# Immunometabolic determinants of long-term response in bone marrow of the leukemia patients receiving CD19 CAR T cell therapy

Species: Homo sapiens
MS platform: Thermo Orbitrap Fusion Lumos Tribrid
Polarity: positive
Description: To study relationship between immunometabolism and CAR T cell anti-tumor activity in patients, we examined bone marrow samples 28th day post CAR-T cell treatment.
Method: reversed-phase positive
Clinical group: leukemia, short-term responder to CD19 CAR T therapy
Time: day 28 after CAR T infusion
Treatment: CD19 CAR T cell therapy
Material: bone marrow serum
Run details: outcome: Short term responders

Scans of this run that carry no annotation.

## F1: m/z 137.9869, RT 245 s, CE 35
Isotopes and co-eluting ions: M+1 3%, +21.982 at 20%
65.038 ... 25; 67.054 ... 20; 78.949 ... 999; 79.054 ... 21; 81.070 ... 78; 92.057 ... 24; 95.085 ... 39; 96.960 ... 253; 114.970 ... 584; 137.986 ... 103

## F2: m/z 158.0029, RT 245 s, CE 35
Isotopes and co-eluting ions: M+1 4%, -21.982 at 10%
54.947 ... 110; 55.934 ... 43; 60.986 ... 184; 70.942 ... 73; 78.997 ... 999; 79.949 ... 46; 80.945 ... 85; 95.085 ... 30; 97.007 ... 893; 106.992 ... 477; 111.968 ... 86; 115.970 ... 30; 116.966 ... 67; 125.002 ... 179

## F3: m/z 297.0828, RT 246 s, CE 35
73.047 ... 999; 91.057 ... 500; 195.931 ... 56; 216.005 ... 62; 225.042 ... 135; 265.019 ... 98; 266.999 ... 207; 281.051 ... 258; 283.030 ... 206

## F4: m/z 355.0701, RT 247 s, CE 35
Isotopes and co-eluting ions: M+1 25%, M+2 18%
61.010 ... 34; 73.047 ... 999; 74.046 ... 141; 74.050 ... 107; 75.026 ... 29; 91.057 ... 821; 92.057 ... 155; 92.060 ... 75; 268.978 ... 40; 269.978 ... 64; 270.975 ... 23; 285.009 ... 50; 286.010 ... 128

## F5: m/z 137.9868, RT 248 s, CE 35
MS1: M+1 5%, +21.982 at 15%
61.947 ... 24; 65.038 ... 20; 67.054 ... 22; 78.949 ... 999; 81.070 ... 69; 95.085 ... 43; 96.960 ... 180; 114.970 ... 590; 137.986 ... 118

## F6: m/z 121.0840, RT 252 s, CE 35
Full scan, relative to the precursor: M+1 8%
43.903 ... 70; 77.038 ... 96; 78.042 ... 156; 79.045 ... 106; 93.061 ... 211; 95.076 ... 139; 96.052 ... 251; 97.056 ... 156; 105.061 ... 999

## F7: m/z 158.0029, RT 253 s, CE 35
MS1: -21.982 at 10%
43.018 ... 44; 54.947 ... 122; 55.934 ... 54; 60.986 ... 189; 70.941 ... 80; 78.997 ... 999; 79.948 ... 44; 80.945 ... 106; 97.007 ... 913; 98.955 ... 45; 106.992 ... 527; 111.968 ... 110; 116.966 ... 71; 125.002 ... 231

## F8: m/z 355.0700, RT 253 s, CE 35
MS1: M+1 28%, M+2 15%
61.010 ... 41; 73.047 ... 999; 74.046 ... 170; 74.050 ... 106; 75.026 ... 34; 79.021 ... 32; 91.057 ... 794; 92.057 ... 135; 92.060 ... 95; 176.011 ... 39; 268.978 ... 38; 269.977 ... 42; 285.009 ... 70; 286.009 ... 135

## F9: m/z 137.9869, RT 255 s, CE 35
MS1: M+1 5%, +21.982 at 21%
41.038 ... 22; 55.054 ... 23; 67.054 ... 33; 78.949 ... 999; 81.070 ... 61; 82.073 ... 30; 92.049 ... 21; 95.085 ... 44; 96.089 ... 21; 96.960 ... 211; 114.970 ... 529; 137.986 ... 106

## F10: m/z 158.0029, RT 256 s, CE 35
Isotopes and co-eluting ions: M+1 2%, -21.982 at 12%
54.947 ... 137; 55.934 ... 52; 60.986 ... 191; 63.002 ... 41; 70.941 ... 63; 78.997 ... 999; 80.945 ... 137; 97.007 ... 904; 98.955 ... 44; 106.992 ... 506; 111.968 ... 91; 115.970 ... 37; 116.966 ... 70; 125.002 ... 236

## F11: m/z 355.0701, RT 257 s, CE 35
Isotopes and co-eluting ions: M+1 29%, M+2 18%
61.010 ... 45; 73.047 ... 999; 74.046 ... 167; 74.050 ... 115; 75.026 ... 21; 75.044 ... 30; 79.021 ... 29; 91.057 ... 819; 92.057 ... 173; 92.060 ... 87; 268.978 ... 26; 269.978 ... 66; 285.009 ... 46; 286.010 ... 170

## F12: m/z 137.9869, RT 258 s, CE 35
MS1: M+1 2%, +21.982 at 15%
67.054 ... 30; 78.949 ... 999; 81.070 ... 71; 95.085 ... 47; 96.960 ... 222; 114.970 ... 593; 137.986 ... 94

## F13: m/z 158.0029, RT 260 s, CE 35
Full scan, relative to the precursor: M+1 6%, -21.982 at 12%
43.018 ... 52; 54.947 ... 136; 60.986 ... 211; 63.002 ... 50; 70.941 ... 79; 78.997 ... 999; 79.949 ... 45; 80.945 ... 138; 97.007 ... 904; 106.992 ... 489; 111.968 ... 78; 115.970 ... 49; 116.966 ... 91; 125.002 ... 213

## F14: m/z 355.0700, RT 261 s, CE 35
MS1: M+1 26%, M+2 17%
61.010 ... 43; 73.047 ... 999; 74.046 ... 173; 74.050 ... 146; 75.026 ... 26; 79.021 ... 24; 91.057 ... 819; 92.057 ... 141; 92.060 ... 104; 93.054 ... 25; 268.977 ... 31; 269.979 ... 76; 285.009 ... 55; 286.010 ... 142

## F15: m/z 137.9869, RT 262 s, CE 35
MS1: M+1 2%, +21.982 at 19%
41.038 ... 24; 67.054 ... 29; 78.949 ... 999; 81.070 ... 64; 95.085 ... 35; 96.960 ... 186; 114.970 ... 543; 137.986 ... 124

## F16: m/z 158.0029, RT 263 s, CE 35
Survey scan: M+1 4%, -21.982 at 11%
43.018 ... 41; 54.947 ... 134; 60.986 ... 200; 70.942 ... 87; 78.997 ... 999; 79.949 ... 38; 80.945 ... 109; 97.007 ... 851; 98.955 ... 42; 106.992 ... 519; 111.968 ... 82; 115.970 ... 48; 116.966 ... 90; 125.002 ... 222

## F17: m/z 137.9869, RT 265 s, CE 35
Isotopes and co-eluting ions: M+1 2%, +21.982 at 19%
65.038 ... 23; 67.054 ... 29; 78.949 ... 999; 79.054 ... 22; 81.070 ... 86; 82.073 ... 22; 95.085 ... 39; 96.960 ... 225; 110.060 ... 20; 114.970 ... 651; 137.986 ... 114

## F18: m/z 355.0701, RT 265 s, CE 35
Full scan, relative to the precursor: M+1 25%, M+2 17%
61.010 ... 57; 73.046 ... 999; 74.046 ... 168; 74.050 ... 94; 75.026 ... 31; 75.043 ... 37; 91.057 ... 804; 92.057 ... 160; 92.060 ... 93; 268.977 ... 44; 269.978 ... 59; 285.009 ... 59; 286.009 ... 161; 287.006 ... 26

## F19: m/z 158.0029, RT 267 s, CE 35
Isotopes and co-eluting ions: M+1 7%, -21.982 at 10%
43.018 ... 37; 54.947 ... 143; 60.986 ... 218; 70.941 ... 103; 78.997 ... 999; 79.949 ... 64; 80.945 ... 126; 97.007 ... 863; 98.955 ... 41; 106.992 ... 549; 111.968 ... 111; 115.970 ... 36; 116.966 ... 75; 125.002 ... 236

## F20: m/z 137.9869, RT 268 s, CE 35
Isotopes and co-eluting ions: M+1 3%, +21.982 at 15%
41.038 ... 27; 67.054 ... 24; 78.949 ... 999; 81.070 ... 54; 95.085 ... 33; 96.960 ... 211; 114.970 ... 497; 137.986 ... 92

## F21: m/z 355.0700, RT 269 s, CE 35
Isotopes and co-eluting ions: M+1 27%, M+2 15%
61.010 ... 29; 73.047 ... 999; 74.046 ... 163; 74.050 ... 105; 75.026 ... 20; 91.057 ... 741; 92.057 ... 157; 92.060 ... 79; 269.978 ... 47; 285.009 ... 45; 286.010 ... 137

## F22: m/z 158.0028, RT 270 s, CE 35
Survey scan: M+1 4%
54.947 ... 134; 55.934 ... 39; 60.986 ... 190; 63.002 ... 34; 70.942 ... 77; 78.997 ... 999; 79.949 ... 37; 80.945 ... 125; 97.007 ... 856; 106.992 ... 491; 111.968 ... 112; 115.970 ... 41; 116.966 ... 90; 125.002 ... 207

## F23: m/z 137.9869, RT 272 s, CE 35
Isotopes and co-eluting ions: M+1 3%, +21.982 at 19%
67.054 ... 26; 78.949 ... 999; 81.070 ... 58; 95.085 ... 40; 96.960 ... 247; 110.060 ... 22; 114.970 ... 634; 137.986 ... 105

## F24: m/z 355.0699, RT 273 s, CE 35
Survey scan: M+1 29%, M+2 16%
61.010 ... 25; 73.047 ... 999; 74.046 ... 173; 74.050 ... 140; 75.026 ... 32; 75.044 ... 20; 91.057 ... 683; 92.057 ... 114; 92.060 ... 49; 268.979 ... 33; 269.978 ... 71; 285.009 ... 51; 286.010 ... 93; 287.007 ... 32

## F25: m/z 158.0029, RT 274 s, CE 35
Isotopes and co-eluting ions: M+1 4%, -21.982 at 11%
43.018 ... 50; 54.947 ... 139; 55.934 ... 41; 60.986 ... 226; 70.941 ... 110; 78.997 ... 999; 79.949 ... 61; 80.945 ... 110; 97.007 ... 985; 106.992 ... 508; 111.968 ... 109; 115.970 ... 49; 116.966 ... 107; 125.002 ... 250

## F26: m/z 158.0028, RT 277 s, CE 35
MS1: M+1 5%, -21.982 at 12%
43.018 ... 48; 54.947 ... 119; 55.934 ... 52; 60.986 ... 214; 70.941 ... 77; 78.997 ... 999; 79.949 ... 45; 80.945 ... 123; 97.007 ... 871; 106.992 ... 470; 111.968 ... 89; 115.970 ... 43; 116.966 ... 84; 125.002 ... 181

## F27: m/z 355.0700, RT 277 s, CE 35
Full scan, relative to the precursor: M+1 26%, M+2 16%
61.010 ... 26; 62.989 ... 27; 73.047 ... 999; 74.046 ... 148; 74.050 ... 93; 75.026 ... 24; 91.057 ... 802; 92.057 ... 132; 92.060 ... 76; 224.970 ... 24; 269.979 ... 52; 285.009 ... 55; 286.010 ... 159; 287.006 ... 44

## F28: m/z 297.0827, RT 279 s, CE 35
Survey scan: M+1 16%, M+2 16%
56.948 ... 53; 73.047 ... 999; 75.026 ... 64; 91.057 ... 632; 142.999 ... 59; 182.851 ... 60; 203.885 ... 59; 224.900 ... 56; 225.042 ... 116; 265.019 ... 87; 266.999 ... 258; 281.051 ... 238; 283.030 ... 253

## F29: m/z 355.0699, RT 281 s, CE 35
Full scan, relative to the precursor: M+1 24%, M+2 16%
61.010 ... 42; 73.047 ... 999; 74.046 ... 168; 74.050 ... 87; 75.026 ... 29; 75.043 ... 29; 91.057 ... 726; 92.057 ... 120; 92.060 ... 87; 268.979 ... 33; 269.977 ... 49; 285.009 ... 57; 286.010 ... 108; 287.005 ... 20

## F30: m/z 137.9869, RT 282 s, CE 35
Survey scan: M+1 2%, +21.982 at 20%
61.947 ... 25; 65.038 ... 22; 67.054 ... 23; 78.949 ... 999; 81.070 ... 59; 95.085 ... 39; 96.960 ... 170; 114.971 ... 512; 124.966 ... 21; 137.986 ... 90

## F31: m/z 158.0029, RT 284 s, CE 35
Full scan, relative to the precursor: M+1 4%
43.018 ... 37; 54.947 ... 125; 60.986 ... 239; 63.002 ... 41; 70.942 ... 84; 78.997 ... 999; 79.949 ... 48; 80.945 ... 125; 97.007 ... 939; 106.992 ... 510; 111.968 ... 85; 115.970 ... 53; 116.966 ... 94; 125.002 ... 241

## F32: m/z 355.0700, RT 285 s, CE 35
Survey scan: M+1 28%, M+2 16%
61.010 ... 42; 73.047 ... 999; 74.046 ... 177; 74.050 ... 103; 75.026 ... 21; 75.043 ... 37; 91.057 ... 780; 92.057 ... 152; 92.060 ... 114; 251.935 ... 26; 268.978 ... 32; 269.979 ... 48; 285.009 ... 54; 286.009 ... 139

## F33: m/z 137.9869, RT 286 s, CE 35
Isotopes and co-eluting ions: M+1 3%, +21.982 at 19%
67.054 ... 29; 78.949 ... 999; 81.070 ... 55; 95.085 ... 29; 96.960 ... 193; 114.970 ... 528; 137.987 ... 100

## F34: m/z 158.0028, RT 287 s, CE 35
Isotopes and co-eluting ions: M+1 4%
54.947 ... 57; 55.934 ... 22; 60.986 ... 85; 70.065 ... 24; 70.941 ... 71; 78.997 ... 447; 79.949 ... 33; 80.945 ... 82; 97.007 ... 999; 106.992 ... 245; 111.968 ... 62; 115.970 ... 34; 116.966 ... 84; 125.002 ... 268

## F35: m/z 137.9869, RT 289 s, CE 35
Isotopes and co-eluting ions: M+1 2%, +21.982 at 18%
78.949 ... 999; 81.070 ... 44; 95.085 ... 44; 96.960 ... 216; 114.970 ... 568; 137.986 ... 89

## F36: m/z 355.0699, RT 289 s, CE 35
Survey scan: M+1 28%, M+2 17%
61.010 ... 37; 62.990 ... 25; 73.047 ... 999; 74.046 ... 191; 74.050 ... 112; 75.026 ... 28; 91.057 ... 800; 92.057 ... 152; 92.060 ... 77; 93.054 ... 23; 126.950 ... 22; 269.978 ... 68; 285.009 ... 51; 286.009 ... 119

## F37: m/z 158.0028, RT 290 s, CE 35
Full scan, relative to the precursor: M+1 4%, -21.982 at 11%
43.018 ... 36; 54.947 ... 98; 55.934 ... 44; 60.986 ... 231; 63.002 ... 45; 70.942 ... 73; 78.997 ... 999; 79.949 ... 51; 80.945 ... 110; 97.007 ... 864; 106.992 ... 573; 111.968 ... 71; 116.966 ... 89; 125.002 ... 200

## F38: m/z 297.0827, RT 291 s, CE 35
69.070 ... 75; 71.890 ... 68; 73.047 ... 999; 84.892 ... 66; 91.057 ... 573; 152.966 ... 55; 225.042 ... 143; 245.293 ... 54; 266.999 ... 216; 281.051 ... 259; 283.030 ... 215

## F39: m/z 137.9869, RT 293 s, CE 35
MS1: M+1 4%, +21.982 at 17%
78.949 ... 999; 81.070 ... 62; 95.085 ... 28; 96.960 ... 220; 114.970 ... 552; 137.986 ... 110

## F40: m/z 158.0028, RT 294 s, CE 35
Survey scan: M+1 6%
54.947 ... 94; 60.986 ... 235; 63.002 ... 30; 70.065 ... 32; 70.942 ... 65; 78.997 ... 999; 79.949 ... 38; 80.945 ... 107; 97.007 ... 929; 98.955 ... 38; 106.992 ... 498; 111.968 ... 71; 116.966 ... 71; 125.002 ... 243

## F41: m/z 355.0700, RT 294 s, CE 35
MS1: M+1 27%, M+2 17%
61.010 ... 32; 73.047 ... 999; 74.046 ... 176; 74.050 ... 113; 75.026 ... 41; 75.043 ... 22; 79.021 ... 23; 91.057 ... 818; 92.057 ... 132; 92.060 ... 88; 269.978 ... 51; 285.010 ... 78; 286.010 ... 157; 287.007 ... 21

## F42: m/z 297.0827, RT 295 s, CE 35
73.047 ... 999; 75.026 ... 62; 84.959 ... 74; 91.057 ... 460; 118.906 ... 53; 136.075 ... 71; 225.042 ... 141; 265.019 ... 62; 266.999 ... 144; 268.218 ... 59; 281.051 ... 223; 283.030 ... 191

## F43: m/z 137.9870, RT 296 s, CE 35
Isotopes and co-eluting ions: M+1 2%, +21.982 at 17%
55.934 ... 23; 78.949 ... 999; 81.070 ... 38; 92.049 ... 21; 95.085 ... 43; 96.960 ... 215; 114.971 ... 561; 137.987 ... 100

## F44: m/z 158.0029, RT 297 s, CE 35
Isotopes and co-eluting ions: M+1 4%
54.947 ... 62; 60.986 ... 187; 63.002 ... 34; 70.942 ... 59; 78.997 ... 999; 79.949 ... 42; 80.945 ... 121; 97.007 ... 893; 98.955 ... 43; 106.992 ... 445; 111.968 ... 45; 116.966 ... 94; 125.002 ... 189; 139.982 ... 29

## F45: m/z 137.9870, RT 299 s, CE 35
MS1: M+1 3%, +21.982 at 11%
55.934 ... 34; 61.947 ... 21; 78.949 ... 999; 81.070 ... 41; 95.085 ... 29; 96.960 ... 176; 114.970 ... 560; 137.987 ... 121

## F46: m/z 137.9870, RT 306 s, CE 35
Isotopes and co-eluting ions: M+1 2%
55.934 ... 55; 78.949 ... 942; 81.070 ... 69; 95.085 ... 31; 96.960 ... 172; 114.971 ... 999; 137.986 ... 152

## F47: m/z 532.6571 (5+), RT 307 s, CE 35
110.071 ... 173; 181.061 ... 139; 217.082 ... 432; 245.077 ... 356; 529.255 ... 101; 532.656 ... 321; 586.793 ... 279; 587.043 ... 420; 587.293 ... 298; 587.544 ... 125; 604.552 ... 679; 604.802 ... 999; 605.053 ... 738; 605.304 ... 336

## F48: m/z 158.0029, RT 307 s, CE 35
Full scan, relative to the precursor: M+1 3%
54.947 ... 36; 55.934 ... 27; 60.986 ... 233; 63.002 ... 42; 70.065 ... 23; 70.941 ... 36; 78.997 ... 999; 80.945 ... 85; 97.007 ... 875; 98.955 ... 26; 106.992 ... 528; 116.966 ... 59; 125.002 ... 216; 139.982 ... 22

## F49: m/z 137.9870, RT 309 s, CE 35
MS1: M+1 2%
55.934 ... 50; 61.947 ... 23; 78.949 ... 999; 81.070 ... 30; 95.085 ... 31; 96.960 ... 185; 114.970 ... 604; 137.986 ... 107

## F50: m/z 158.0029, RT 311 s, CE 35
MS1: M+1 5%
60.986 ... 82; 78.997 ... 425; 80.945 ... 47; 97.007 ... 999; 106.992 ... 237; 116.966 ... 55; 125.002 ... 285

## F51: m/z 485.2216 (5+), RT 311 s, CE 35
110.071 ... 370; 446.206 ... 189; 481.619 ... 233; 481.819 ... 226; 482.020 ... 271; 573.931 ... 240; 574.265 ... 164; 575.249 ... 521; 592.938 ... 999; 593.272 ... 858; 593.606 ... 522; 593.940 ... 198; 616.617 ... 164; 616.951 ... 168

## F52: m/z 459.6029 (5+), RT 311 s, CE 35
110.071 ... 999; 175.090 ... 447; 217.081 ... 499; 447.154 ... 480; 456.001 ... 539; 456.201 ... 645; 456.401 ... 560; 501.906 ... 451; 544.921 ... 456; 545.254 ... 434; 592.938 ... 964; 593.272 ... 964; 593.606 ... 533; 616.616 ... 459

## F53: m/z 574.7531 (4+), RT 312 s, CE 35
110.071 ... 283; 175.089 ... 354; 178.291 ... 244; 217.081 ... 246; 245.076 ... 273; 574.752 ... 999; 593.272 ... 231; 697.973 ... 496; 698.308 ... 529; 698.642 ... 328; 721.652 ... 333; 721.987 ... 347; 722.322 ... 264; 722.654 ... 214

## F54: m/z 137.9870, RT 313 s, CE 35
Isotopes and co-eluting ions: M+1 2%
55.934 ... 51; 61.947 ... 25; 78.949 ... 999; 81.070 ... 50; 95.085 ... 27; 96.960 ... 182; 114.970 ... 617; 137.986 ... 109

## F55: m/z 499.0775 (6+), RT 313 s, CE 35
110.071 ... 266; 446.206 ... 198; 496.075 ... 218; 496.242 ... 262; 496.409 ... 327; 572.537 ... 226; 572.788 ... 231; 575.249 ... 483; 586.793 ... 949; 587.043 ... 999; 587.294 ... 857; 587.544 ... 372; 604.552 ... 214; 604.803 ... 226

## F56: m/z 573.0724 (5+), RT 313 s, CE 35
110.071 ... 156; 175.090 ... 209; 217.081 ... 178; 573.072 ... 999; 665.568 ... 227; 665.819 ... 393; 666.070 ... 335; 683.328 ... 191; 683.578 ... 171; 683.829 ... 263; 782.053 ... 152; 782.388 ... 212; 782.722 ... 167; 806.402 ... 146

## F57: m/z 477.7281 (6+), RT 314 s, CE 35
110.071 ... 546; 447.154 ... 428; 474.726 ... 938; 474.893 ... 848; 475.060 ... 999; 475.227 ... 374; 477.727 ... 665; 518.519 ... 402; 518.769 ... 397; 572.537 ... 408; 572.788 ... 490; 586.792 ... 943; 587.043 ... 891; 587.294 ... 758

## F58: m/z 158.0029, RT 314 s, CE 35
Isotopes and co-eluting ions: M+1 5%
60.986 ... 130; 75.935 ... 28; 78.997 ... 606; 80.945 ... 58; 97.007 ... 999; 106.992 ... 336; 111.968 ... 21; 113.029 ... 42; 116.966 ... 67; 125.002 ... 238

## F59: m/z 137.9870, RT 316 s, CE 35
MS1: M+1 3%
55.934 ... 82; 78.949 ... 890; 81.070 ... 49; 95.085 ... 25; 96.960 ... 158; 114.970 ... 999; 137.986 ... 144

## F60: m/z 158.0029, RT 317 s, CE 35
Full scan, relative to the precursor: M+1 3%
55.934 ... 27; 56.965 ... 24; 60.986 ... 194; 63.002 ... 38; 70.065 ... 22; 75.935 ... 37; 78.997 ... 999; 80.945 ... 79; 95.085 ... 21; 97.007 ... 904; 98.955 ... 29; 106.992 ... 466; 116.966 ... 35; 125.002 ... 196
